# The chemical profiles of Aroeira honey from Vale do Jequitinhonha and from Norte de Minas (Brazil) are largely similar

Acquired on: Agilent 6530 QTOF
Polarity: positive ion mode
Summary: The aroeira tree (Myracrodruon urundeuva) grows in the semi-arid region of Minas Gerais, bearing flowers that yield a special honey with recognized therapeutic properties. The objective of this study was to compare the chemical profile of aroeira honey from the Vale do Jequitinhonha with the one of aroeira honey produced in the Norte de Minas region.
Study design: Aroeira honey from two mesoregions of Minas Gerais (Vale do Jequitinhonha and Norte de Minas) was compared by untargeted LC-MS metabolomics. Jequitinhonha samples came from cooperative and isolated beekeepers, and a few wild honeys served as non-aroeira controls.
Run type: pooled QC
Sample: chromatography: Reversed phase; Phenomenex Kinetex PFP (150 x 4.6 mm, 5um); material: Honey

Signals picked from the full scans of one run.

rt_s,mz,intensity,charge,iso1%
439,137.063,1.3e3,-,-
439,150.044,1.2e3,-,-
439,167.050,4.4e3,-,-
439,128.144,3.6e3,-,-
439,109.045,3.1e3,-,-
439,208.133,2.9e3,-,-
439,123.059,2.7e3,-,-
440,124.076,4.8e3,-,-
440,101.038,2.9e3,-,-
440,142.086,1.5e3,-,-
440,365.106,1.3e3,-,-
440,101.040,3.3e3,-,-
440,111.061,2.5e3,-,-
440,389.178,1.8e3,-,-
440,241.142,1.4e3,-,-
440,123.098,1.3e3,-,-
441,223.133,2.6e3,-,-
441,135.081,1.4e3,-,-
441,264.126,1.2e3,-,-
442,412.158,1.5e3,-,-
442,240.945,1.9e3,-,-
442,105.035,1.5e3,-,-
443,247.108,1.7e3,-,-
443,467.203,1.3e3,-,-
443,292.117,1.4e3,-,-
443,216.125,1.2e3,-,-
444,446.203,1.0e3,-,-
444,145.077,1.9e3,-,-
444,258.170,1.6e3,-,-
444,109.101,1.3e3,-,-
444,329.169,1.3e3,-,-
444,353.303,1.2e3,-,-
445,149.060,2.8e3,-,-
445,110.976,2.6e3,-,-
445,305.115,1.5e3,-,-
445,316.131,1.1e3,-,-
445,130.087,1.1e3,-,-
446,133.928,2.0e3,-,-
447,118.919,3.6e3,-,-
447,222.113,1.9e3,-,-
